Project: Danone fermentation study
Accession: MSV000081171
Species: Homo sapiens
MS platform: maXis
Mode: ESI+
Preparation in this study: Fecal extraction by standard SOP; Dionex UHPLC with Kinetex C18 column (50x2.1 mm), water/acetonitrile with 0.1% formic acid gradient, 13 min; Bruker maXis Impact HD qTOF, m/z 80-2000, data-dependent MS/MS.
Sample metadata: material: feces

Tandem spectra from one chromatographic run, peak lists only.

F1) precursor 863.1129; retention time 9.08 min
117.0909 → 999
175.1345 → 711
186.1247 → 476
215.1461 → 449
233.1741 → 958
244.1661 → 688
273.1853 → 904
302.2082 → 529
447.2997 → 437
679.4579 → 441

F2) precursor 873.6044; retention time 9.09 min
117.0900 → 42
175.1322 → 31
533.2541 → 55
592.2654 → 25
593.2742 → 99
594.2788 → 34
871.1257 → 215
871.5781 → 200
871.6300 → 203
873.6031 → 999

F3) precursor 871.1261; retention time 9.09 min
117.0910 → 368
505.3369 → 374
533.2571 → 544
534.2570 → 205
592.2684 → 210
593.2737 → 801
621.4167 → 218
737.4971 → 262
795.5530 → 238
871.1258 → 999

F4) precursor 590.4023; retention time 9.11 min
186.1248 → 32
215.1523 → 25
305.8677 → 24
310.3113 → 93
390.2504 → 24
447.2980 → 49
487.3228 → 23
587.5499 → 999
588.5527 → 322
590.3988 → 680

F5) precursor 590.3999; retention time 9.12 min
81.0295 → 50
175.1322 → 30
186.1238 → 56
215.1449 → 30
233.1756 → 29
310.3108 → 27
587.5500 → 781
588.4218 → 32
588.5512 → 427
590.4012 → 999

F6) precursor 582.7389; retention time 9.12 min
117.0882 → 999
233.1754 → 396
244.1670 → 574
389.2538 → 529
409.2634 → 594
438.2895 → 529
447.2912 → 880
496.3323 → 430
505.3397 → 475
563.3730 → 761

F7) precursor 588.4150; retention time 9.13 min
81.0309 → 549
117.0921 → 999
248.1674 → 466
273.1877 → 615
286.8591 → 549
371.2388 → 434
389.2479 → 620
447.2923 → 466
506.3317 → 439
563.3697 → 565

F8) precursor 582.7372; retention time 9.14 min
81.0318 → 725
99.0800 → 400
117.0899 → 999
186.1245 → 747
215.1431 → 448
302.2039 → 485
331.2274 → 377
438.7910 → 389
447.2953 → 707
467.3094 → 407

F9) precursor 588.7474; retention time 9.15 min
81.0317 → 623
117.0896 → 509
186.1206 → 999
247.8333 → 784
248.1656 → 555
273.1878 → 646
389.2533 → 921
447.2913 → 513
448.2998 → 610
563.3766 → 756

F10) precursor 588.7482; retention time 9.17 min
81.0300 → 648
186.1238 → 497
215.1444 → 722
247.8327 → 775
267.1787 → 534
273.1823 → 652
305.8773 → 648
313.1990 → 554
389.2484 → 681
447.2921 → 999

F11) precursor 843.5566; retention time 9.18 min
87.0444 → 207
229.1406 → 40
820.5612 → 43
821.0656 → 51
840.8925 → 40
841.0797 → 288
841.2416 → 55
841.5803 → 293
841.9152 → 62
843.5593 → 999

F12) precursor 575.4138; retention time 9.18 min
87.0441 → 362
99.0794 → 354
108.0860 → 999
117.0897 → 562
137.1087 → 482
166.1283 → 322
175.1310 → 419
186.1250 → 326
195.8053 → 362
215.1490 → 318

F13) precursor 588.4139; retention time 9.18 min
81.0314 → 999
99.0790 → 521
115.0759 → 508
117.0917 → 711
233.1734 → 504
247.8289 → 614
267.1806 → 758
389.2542 → 542
447.2971 → 728
505.3364 → 622

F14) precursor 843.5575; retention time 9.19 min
87.0438 → 147
117.0898 → 35
820.5552 → 37
840.8987 → 33
841.0779 → 279
841.2345 → 41
841.5807 → 381
841.6736 → 38
841.9160 → 85
843.5586 → 999

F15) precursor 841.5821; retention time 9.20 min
81.0307 → 125
87.0439 → 430
203.1278 → 144
233.1725 → 105
820.5508 → 174
821.0541 → 316
838.6141 → 139
839.1107 → 171
839.5666 → 151
841.5818 → 999

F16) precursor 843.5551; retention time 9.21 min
87.0438 → 131
337.1025 → 33
820.5479 → 69
821.0521 → 36
839.6028 → 34
841.0798 → 317
841.2323 → 50
841.5782 → 403
841.9124 → 68
843.5562 → 999

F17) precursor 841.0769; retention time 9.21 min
81.0303 → 130
87.0444 → 536
117.0895 → 174
337.1025 → 143
820.5518 → 138
821.0566 → 283
821.5557 → 198
838.6072 → 290
839.1027 → 126
841.0808 → 999

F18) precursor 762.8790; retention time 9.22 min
87.0441 → 566
101.0711 → 463
115.0742 → 425
117.0891 → 397
157.1228 → 660
175.1310 → 500
447.2930 → 397
563.3785 → 416
760.5340 → 411
762.8750 → 999

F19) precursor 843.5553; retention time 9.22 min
87.0446 → 117
117.0905 → 36
820.5516 → 45
840.2488 → 45
841.0797 → 367
841.2305 → 56
841.5782 → 374
841.6706 → 43
841.9167 → 68
843.5593 → 999

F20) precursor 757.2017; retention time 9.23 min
117.0916 → 976
175.1332 → 999
247.8282 → 774
267.1758 → 927
438.2913 → 591
447.2911 → 532
496.3302 → 555
505.3378 → 868
525.3525 → 571
621.4248 → 500

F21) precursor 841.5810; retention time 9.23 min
87.0440 → 548
117.0892 → 94
337.1024 → 120
417.2448 → 100
820.5513 → 152
821.0540 → 160
838.6068 → 116
839.1036 → 127
839.5669 → 201
841.5778 → 999

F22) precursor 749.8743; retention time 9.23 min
87.0459 → 342
99.0810 → 369
108.0855 → 693
117.0915 → 999
137.1026 → 310
157.1229 → 320
166.1263 → 381
175.1342 → 624
233.1746 → 516
737.5108 → 322

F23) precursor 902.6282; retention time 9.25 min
87.0434 → 59
101.0695 → 35
117.0903 → 59
899.1329 → 38
899.2805 → 45
899.6389 → 71
900.1366 → 173
900.2868 → 43
900.6467 → 194
902.6199 → 999

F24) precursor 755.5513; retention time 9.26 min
117.0916 → 940
157.1223 → 544
175.1324 → 999
186.1232 → 519
233.1748 → 806
247.8314 → 671
447.2934 → 564
467.3060 → 521
505.3306 → 554
737.5074 → 605

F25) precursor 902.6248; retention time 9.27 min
117.0905 → 39
175.1340 → 42
233.1724 → 46
587.5469 → 26
621.4196 → 27
679.4582 → 31
899.6385 → 52
900.1453 → 180
900.6495 → 228
902.6245 → 999

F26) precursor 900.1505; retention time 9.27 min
99.0801 → 146
157.1290 → 145
175.1346 → 174
447.2997 → 239
505.3364 → 172
563.3795 → 164
679.4581 → 148
737.5049 → 200
897.6978 → 203
900.1522 → 999

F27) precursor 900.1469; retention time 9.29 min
99.0798 → 156
117.0892 → 162
175.1304 → 137
447.2902 → 226
505.3324 → 250
563.3799 → 132
621.4092 → 119
679.4588 → 219
897.6808 → 143
900.1476 → 999

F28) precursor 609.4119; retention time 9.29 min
81.0297 → 48
157.1023 → 48
186.1272 → 78
247.8303 → 78
302.2090 → 66
409.2704 → 51
505.3359 → 69
606.3950 → 49
607.5051 → 58
609.4136 → 999

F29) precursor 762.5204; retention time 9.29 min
99.0799 → 195
117.0905 → 353
157.1210 → 313
175.1359 → 175
447.2925 → 182
496.3310 → 182
737.4969 → 163
760.0309 → 188
760.5371 → 182
762.5135 → 999

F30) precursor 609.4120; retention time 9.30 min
87.0444 → 45
117.0921 → 68
157.1034 → 34
233.1698 → 53
267.1788 → 40
337.1043 → 36
409.2668 → 44
447.2942 → 40
563.3693 → 37
609.4136 → 999

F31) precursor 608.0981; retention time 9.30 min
81.0310 → 503
87.0453 → 509
117.0896 → 999
175.1329 → 635
247.8335 → 661
267.1874 → 509
286.8468 → 476
438.2947 → 457
447.2881 → 516
605.3765 → 516

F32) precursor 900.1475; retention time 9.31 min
117.0900 → 228
389.2523 → 162
447.2919 → 138
505.3351 → 189
563.3748 → 217
621.4205 → 255
679.4589 → 192
737.4994 → 230
795.5378 → 155
900.1475 → 999

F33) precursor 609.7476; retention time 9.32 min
117.0898 → 40
186.1217 → 32
215.1449 → 35
247.8299 → 31
273.1861 → 33
389.2510 → 30
438.2939 → 30
447.2874 → 33
505.3353 → 36
609.7491 → 999

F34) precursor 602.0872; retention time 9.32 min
81.0296 → 891
117.0908 → 963
175.1348 → 979
186.1251 → 935
215.1498 → 675
247.8288 → 999
267.1767 → 783
273.1809 → 899
447.2963 → 843
525.3491 → 639

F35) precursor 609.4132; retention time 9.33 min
81.0305 → 56
117.0916 → 36
157.1241 → 29
247.8294 → 34
267.1761 → 54
273.1860 → 44
389.2549 → 29
447.2924 → 44
505.3350 → 30
609.4131 → 999

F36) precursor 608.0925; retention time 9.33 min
81.0298 → 853
101.0946 → 458
117.0914 → 491
157.1206 → 612
186.1237 → 999
233.1736 → 558
247.8277 → 737
273.1884 → 974
447.2935 → 824
505.3256 → 633

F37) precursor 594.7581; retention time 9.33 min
108.0849 → 999
115.0751 → 378
117.0900 → 927
137.1058 → 288
157.1184 → 275
166.1273 → 600
175.1340 → 571
233.1761 → 378
310.3101 → 580
389.2487 → 273

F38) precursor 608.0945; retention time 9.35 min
81.0305 → 760
117.0920 → 999
175.1302 → 514
244.1632 → 452
273.1858 → 503
409.2620 → 540
438.2869 → 628
447.2927 → 591
505.3297 → 992
563.3735 → 584

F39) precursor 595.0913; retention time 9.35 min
87.0436 → 575
108.0849 → 677
115.0731 → 674
117.0902 → 999
137.1062 → 667
175.1337 → 895
195.8052 → 424
215.1506 → 479
233.1760 → 508
310.3132 → 756

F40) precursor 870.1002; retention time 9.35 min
87.0430 → 577
117.0917 → 193
533.2533 → 678
592.2716 → 208
593.2747 → 999
594.2737 → 262
710.6605 → 249
850.0724 → 256
868.1214 → 202
870.1050 → 729

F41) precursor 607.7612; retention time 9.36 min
81.0311 → 540
117.0908 → 631
186.1258 → 999
244.1701 → 538
247.8309 → 719
267.1749 → 573
305.8748 → 659
325.2188 → 633
389.2524 → 744
447.2882 → 820

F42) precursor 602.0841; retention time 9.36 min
81.0304 → 724
117.0899 → 999
215.1461 → 614
247.8309 → 586
248.1658 → 518
267.1771 → 646
273.1870 → 576
389.2489 → 582
409.2672 → 546
447.2940 → 654

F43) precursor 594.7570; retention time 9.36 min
87.0447 → 324
108.0860 → 999
117.0913 → 914
137.1088 → 377
166.1259 → 310
175.1329 → 787
186.1233 → 488
215.1468 → 432
233.1741 → 489
310.3111 → 408

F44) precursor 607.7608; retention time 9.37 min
117.0908 → 999
186.1263 → 748
244.1676 → 543
247.8304 → 704
267.1778 → 529
389.2505 → 669
409.2689 → 459
438.2850 → 514
447.2906 → 774
505.3381 → 567

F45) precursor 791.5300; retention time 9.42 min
99.0785 → 105
117.0910 → 126
157.1183 → 118
311.2961 → 105
487.3292 → 107
787.5206 → 121
788.5361 → 174
789.0519 → 166
789.5621 → 280
791.5346 → 999

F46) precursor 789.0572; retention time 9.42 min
157.1219 → 249
445.2282 → 333
747.4708 → 296
785.5221 → 498
786.0085 → 955
786.5391 → 919
786.5968 → 296
787.0530 → 999
787.5408 → 629
789.0552 → 626

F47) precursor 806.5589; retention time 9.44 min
117.0881 → 77
206.1382 → 79
235.1604 → 73
371.2392 → 60
803.5036 → 204
803.8782 → 98
804.0756 → 95
804.5111 → 155
804.5806 → 385
806.5574 → 999

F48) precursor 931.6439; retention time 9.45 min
101.0715 → 44
117.0905 → 74
175.1333 → 47
186.1243 → 57
737.4932 → 43
928.1540 → 45
928.6537 → 49
929.1755 → 246
929.6647 → 159
931.6455 → 999

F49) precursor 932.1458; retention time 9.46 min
87.0430 → 32
117.0913 → 49
157.1194 → 31
737.4941 → 44
880.9374 → 43
929.1691 → 235
929.6650 → 195
930.1708 → 77
930.6407 → 224
932.1473 → 999

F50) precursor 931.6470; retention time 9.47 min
175.1318 → 34
233.1775 → 26
563.3771 → 21
621.4174 → 22
795.5436 → 22
928.1351 → 26
928.6653 → 36
929.1671 → 168
929.6694 → 214
931.6456 → 999

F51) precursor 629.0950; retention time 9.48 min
81.0311 → 49
99.0783 → 49
215.1476 → 84
325.2070 → 37
380.2530 → 39
389.2498 → 39
447.2846 → 51
505.3293 → 77
627.4258 → 37
629.0939 → 999

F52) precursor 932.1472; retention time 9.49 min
117.0915 → 42
175.1328 → 22
621.4186 → 25
679.4656 → 30
928.6486 → 28
929.1735 → 216
929.6688 → 224
930.1755 → 121
930.6344 → 178
932.1487 → 999

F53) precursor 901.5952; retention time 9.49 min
81.0318 → 37
87.0436 → 153
175.1307 → 46
553.2276 → 64
878.5970 → 67
879.0980 → 89
879.5934 → 58
899.1224 → 259
899.6184 → 285
901.5999 → 999

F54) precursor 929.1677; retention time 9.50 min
175.1309 → 183
447.2880 → 176
621.4171 → 187
622.4225 → 127
737.4968 → 210
795.5380 → 166
853.5829 → 145
911.6363 → 142
927.1909 → 139
929.1713 → 999

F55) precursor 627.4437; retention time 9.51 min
117.0904 → 999
175.1309 → 606
186.1243 → 958
215.1461 → 685
247.8288 → 902
267.1733 → 838
447.2908 → 602
505.3372 → 636
563.3723 → 640
621.4204 → 913

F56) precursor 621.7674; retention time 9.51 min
99.0793 → 392
117.0922 → 591
175.1335 → 328
215.1434 → 381
244.1646 → 446
247.8314 → 638
302.2120 → 337
447.2911 → 684
619.3632 → 999
619.4359 → 415

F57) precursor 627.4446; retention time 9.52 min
81.0320 → 614
117.0909 → 974
175.1323 → 554
215.1419 → 925
244.1671 → 780
247.8292 → 999
273.1874 → 808
409.2652 → 646
447.2927 → 681
563.3764 → 671

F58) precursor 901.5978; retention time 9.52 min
87.0434 → 121
200.1192 → 36
878.6013 → 111
879.0922 → 84
879.5988 → 66
898.1548 → 30
899.1215 → 296
899.6259 → 276
899.9429 → 35
901.5983 → 999

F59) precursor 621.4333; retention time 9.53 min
81.0316 → 510
117.0904 → 999
175.1308 → 578
244.1676 → 477
247.8294 → 608
389.2525 → 747
447.2907 → 519
619.0764 → 840
619.3729 → 834
619.4361 → 482

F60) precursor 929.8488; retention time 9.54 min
175.1670 → 164
447.3777 → 189
505.4334 → 129
563.4831 → 198
621.5385 → 205
679.5917 → 200
737.6379 → 225
795.7003 → 142
853.7545 → 176
929.8459 → 999

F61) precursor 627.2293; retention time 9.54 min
117.1139 → 690
186.1608 → 999
244.2102 → 743
267.2278 → 646
409.3467 → 622
447.3764 → 617
467.4003 → 628
505.4324 → 847
563.4861 → 701
621.5369 → 633

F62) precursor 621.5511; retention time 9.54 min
117.1122 → 999
175.1655 → 582
247.8779 → 639
380.3209 → 564
438.3738 → 607
447.3801 → 573
467.3945 → 566
619.1986 → 594
619.4922 → 873
619.5535 → 848

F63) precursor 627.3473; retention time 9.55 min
99.1175 → 849
117.1341 → 999
175.1976 → 567
186.1944 → 695
215.2265 → 705
244.2571 → 723
247.9254 → 895
305.9862 → 671
447.4648 → 555
621.6574 → 748

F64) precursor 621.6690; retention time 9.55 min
99.1176 → 601
117.1347 → 883
186.1956 → 894
244.2598 → 954
267.2784 → 597
409.4229 → 618
447.4618 → 764
505.5258 → 646
619.6008 → 999
619.6376 → 590

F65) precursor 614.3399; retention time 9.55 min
87.0770 → 660
99.1179 → 432
108.1274 → 971
117.1347 → 999
137.1575 → 594
175.1984 → 693
186.1948 → 454
215.2301 → 407
233.2615 → 888
447.4601 → 428

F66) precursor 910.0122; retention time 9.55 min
99.1176 → 345
108.1282 → 280
115.1180 → 369
117.1351 → 999
157.1829 → 333
175.2009 → 613
233.2633 → 492
262.2944 → 478
291.3250 → 304
553.4338 → 345

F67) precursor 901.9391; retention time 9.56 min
87.0769 → 238
117.1361 → 36
200.1988 → 33
203.2041 → 48
878.9332 → 54
879.4291 → 88
899.4609 → 222
899.9636 → 250
900.3082 → 51
901.9405 → 999

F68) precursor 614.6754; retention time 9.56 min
99.1180 → 357
108.1269 → 676
117.1348 → 999
137.1588 → 551
166.1910 → 373
175.1984 → 372
186.1945 → 297
195.8814 → 315
215.2290 → 379
233.2595 → 385

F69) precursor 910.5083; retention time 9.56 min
87.0762 → 413
99.1173 → 378
101.1347 → 443
108.1267 → 433
117.1357 → 794
157.1821 → 357
175.1978 → 999
233.2637 → 646
262.2965 → 315
291.3307 → 308

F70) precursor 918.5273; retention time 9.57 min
117.1354 → 836
175.1987 → 670
186.1952 → 460
244.2578 → 532
273.2897 → 676
302.3247 → 502
505.5280 → 519
563.5942 → 488
737.7845 → 575
916.9689 → 999

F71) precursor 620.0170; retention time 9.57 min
117.1347 → 999
175.1969 → 495
186.1957 → 602
215.2263 → 494
247.9237 → 694
267.2816 → 505
273.2886 → 673
389.3981 → 482
438.4550 → 672
563.5922 → 470

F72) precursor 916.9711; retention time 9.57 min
99.1175 → 388
117.1351 → 612
175.1985 → 471
244.2595 → 388
389.4011 → 380
505.5257 → 424
621.6551 → 440
679.7169 → 499
737.7813 → 499
916.9708 → 999

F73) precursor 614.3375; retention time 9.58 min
81.0623 → 297
108.1267 → 687
115.1188 → 329
117.1346 → 859
137.1600 → 389
157.1828 → 335
166.1895 → 319
175.1993 → 999
215.2301 → 641
233.2624 → 416

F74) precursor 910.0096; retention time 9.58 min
87.0778 → 357
99.1173 → 315
101.1341 → 554
115.1187 → 295
117.1351 → 999
137.1575 → 313
157.1838 → 633
175.1985 → 580
233.2653 → 852
291.3277 → 521

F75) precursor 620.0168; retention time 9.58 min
81.0611 → 989
117.1362 → 804
215.2287 → 759
228.9043 → 573
233.2628 → 580
247.9252 → 750
389.4019 → 612
409.4247 → 999
438.4551 → 839
447.4634 → 913

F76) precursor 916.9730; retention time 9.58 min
117.1360 → 942
175.1992 → 615
233.2639 → 685
244.2592 → 746
447.4611 → 658
563.5920 → 719
621.6526 → 855
679.7205 → 705
737.7813 → 683
916.9686 → 999

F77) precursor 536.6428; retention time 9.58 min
81.1005 → 150
95.1222 → 162
119.1357 → 150
123.1622 → 219
145.1526 → 239
147.1743 → 226
159.1772 → 148
444.5429 → 549
445.5431 → 231
536.6384 → 999

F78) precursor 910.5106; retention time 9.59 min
87.0769 → 276
99.1173 → 483
101.1344 → 420
108.1268 → 325
115.1199 → 434
117.1353 → 999
157.1813 → 473
175.1982 → 590
204.2304 → 240
233.2650 → 845

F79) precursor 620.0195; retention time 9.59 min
81.0613 → 676
117.1350 → 916
247.9252 → 667
267.2782 → 757
389.4040 → 708
409.4230 → 999
447.4632 → 714
467.4848 → 619
467.9924 → 623
505.5253 → 663

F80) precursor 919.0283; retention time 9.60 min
117.1352 → 999
233.2626 → 593
244.2586 → 668
273.2914 → 754
505.5287 → 588
621.6511 → 585
679.7210 → 569
737.7807 → 648
916.9684 → 643
917.4676 → 588

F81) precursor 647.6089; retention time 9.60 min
117.1344 → 27
137.1506 → 34
157.1809 → 28
186.1980 → 27
233.2646 → 26
283.2767 → 21
337.2320 → 999
338.2372 → 106
644.5449 → 22
647.6122 → 146

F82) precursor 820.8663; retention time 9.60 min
115.1221 → 130
117.1325 → 131
233.2604 → 112
337.2330 → 108
764.4756 → 250
764.8096 → 216
765.1497 → 126
818.3800 → 291
818.8873 → 164
820.8657 → 999

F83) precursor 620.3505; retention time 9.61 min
81.0617 → 739
99.1181 → 887
117.1354 → 999
175.1987 → 744
186.1935 → 615
247.9230 → 978
267.2790 → 663
302.3232 → 619
409.4232 → 766
447.4654 → 830

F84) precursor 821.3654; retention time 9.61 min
157.1807 → 179
206.2180 → 105
764.4980 → 175
764.8159 → 188
797.8585 → 89
817.9125 → 95
818.3868 → 223
818.8833 → 239
819.3881 → 253
821.3654 → 999

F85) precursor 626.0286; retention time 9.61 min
99.1174 → 842
117.1360 → 741
186.1949 → 635
215.2254 → 746
247.9238 → 777
389.3969 → 917
447.4597 → 989
505.5264 → 731
563.5867 → 649
621.6577 → 999

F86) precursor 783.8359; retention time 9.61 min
87.0765 → 120
117.1338 → 144
233.2619 → 82
325.3350 → 94
331.3584 → 73
779.8110 → 96
781.5070 → 250
781.8370 → 172
782.1661 → 194
783.8286 → 999

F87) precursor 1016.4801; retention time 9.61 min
365.2758 → 43
930.9808 → 68
931.5038 → 43
931.9975 → 999
932.5028 → 806
932.9990 → 480
933.5015 → 297
933.9966 → 54
934.0297 → 49
1013.0427 → 58

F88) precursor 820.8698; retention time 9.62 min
117.1359 → 107
157.1836 → 103
215.2481 → 72
233.2633 → 115
764.8176 → 335
765.4871 → 95
797.8535 → 152
818.3859 → 399
818.8877 → 478
820.8642 → 999

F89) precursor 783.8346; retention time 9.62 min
81.0608 → 158
87.0775 → 399
117.1332 → 128
175.2007 → 142
679.7335 → 122
780.8528 → 150
781.4968 → 179
781.8365 → 341
782.1833 → 469
783.8331 → 999

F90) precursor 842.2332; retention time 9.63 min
87.0773 → 64
233.2608 → 65
438.4588 → 56
447.4669 → 57
525.5607 → 61
679.7173 → 61
784.1677 → 129
840.2448 → 145
840.5752 → 196
842.2338 → 999

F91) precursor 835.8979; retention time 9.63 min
99.1178 → 117
117.1353 → 347
175.1994 → 126
467.4883 → 200
497.0187 → 117
555.0790 → 159
583.6149 → 178
783.8251 → 135
833.9588 → 260
835.8969 → 999

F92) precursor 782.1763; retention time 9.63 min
87.0760 → 506
99.1152 → 513
101.1360 → 582
175.2007 → 623
261.2701 → 465
447.9776 → 513
778.3328 → 596
779.8412 → 999
780.5259 → 452
782.1660 → 465

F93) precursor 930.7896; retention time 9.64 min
117.1133 → 185
447.3792 → 160
505.4291 → 197
621.5375 → 198
679.5869 → 259
737.6429 → 182
795.6922 → 158
928.3159 → 305
928.8232 → 279
930.8027 → 999

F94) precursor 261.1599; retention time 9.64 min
176.8924 → 666
194.9017 → 583
207.9165 → 805
210.9227 → 500
216.9286 → 666
230.9036 → 666
230.9511 → 500
233.9474 → 832
238.9169 → 999
243.9239 → 999

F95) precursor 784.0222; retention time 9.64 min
87.0590 → 135
115.0966 → 101
200.1627 → 107
429.3694 → 99
525.4453 → 107
781.3500 → 153
781.6914 → 242
782.0266 → 259
782.3771 → 259
784.0164 → 999

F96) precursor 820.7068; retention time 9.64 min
157.1520 → 150
233.2210 → 161
764.3381 → 170
764.6741 → 313
765.0032 → 171
798.2136 → 174
817.7264 → 161
818.2332 → 360
818.7354 → 617
820.7050 → 999

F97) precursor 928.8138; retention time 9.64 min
87.0598 → 879
99.0989 → 837
447.3759 → 796
505.4290 → 858
563.4803 → 845
621.5352 → 827
679.5934 → 933
737.6447 → 999
853.7454 → 766
928.8276 → 922

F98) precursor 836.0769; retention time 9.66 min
87.0433 → 441
99.0784 → 239
117.0897 → 259
157.1054 → 294
157.1205 → 438
175.1319 → 259
554.3706 → 330
833.1049 → 253
833.6028 → 339
836.0796 → 999

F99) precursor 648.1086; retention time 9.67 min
115.0745 → 45
117.0908 → 33
175.1312 → 36
248.1650 → 30
337.1047 → 999
338.1075 → 147
505.3289 → 40
563.3795 → 31
646.4572 → 31
648.1074 → 492

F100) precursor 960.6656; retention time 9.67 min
117.0900 → 34
175.1346 → 43
186.1267 → 34
337.1057 → 51
957.1835 → 43
957.6849 → 50
957.7658 → 36
958.1960 → 102
958.6928 → 259
960.6645 → 999
